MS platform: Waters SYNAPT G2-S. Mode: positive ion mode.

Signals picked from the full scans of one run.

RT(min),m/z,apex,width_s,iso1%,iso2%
0.44,753.221,1.3e2,9,-,-
0.46,388.393,4.3e2,6,28,-
0.46,148.086,2.5e2,10,-,-
0.46,612.186,2.0e2,17,-,-
0.46,272.150,1.9e2,9,-,-
0.46,335.122,1.6e2,11,-,-
0.46,107.061,1.6e2,21,-,-
0.46,355.284,1.4e2,14,-,-
0.48,705.127,1.5e2,31,-,-
0.49,762.204,2.2e2,8,-,-
0.49,138.054,1.7e2,18,-,-
0.49,615.954,1.4e2,12,-,-
0.53,612.177,2.8e2,14,-,-
0.53,401.218,1.9e2,11,-,-
0.53,556.439,1.4e2,16,-,-
0.55,663.449,4.5e2,4,58,-
0.57,834.229,4.0e2,27,-,-
0.57,779.149,1.6e2,5,-,-
0.57,327.380,1.6e2,9,-,-
0.57,722.502,1.4e2,16,-,-
0.57,312.191,1.4e2,10,-,-
0.57,512.414,1.4e2,12,-,-
0.57,215.124,1.4e2,12,-,-
0.59,126.054,2.6e2,14,-,-
0.59,516.537,1.8e2,18,-,-
0.59,613.180,1.4e2,20,-,-
0.61,311.163,2.6e2,4,-,-
0.61,144.031,1.3e2,17,-,-
0.63,213.113,2.5e2,24,-,-
0.63,399.247,2.0e2,16,-,-
0.63,836.239,1.6e2,13,-,-
0.64,156.066,3.3e2,11,-,-
0.64,637.469,1.5e2,10,-,-
0.64,570.458,1.3e2,20,-,-
0.66,593.437,1.9e2,9,66,-
0.66,781.147,1.4e2,15,-,-
0.66,779.143,1.4e2,10,-,-
0.68,108.070,1.3e2,6,-,-
0.69,762.218,2.9e2,8,-,-
0.69,423.197,2.6e2,8,-,-
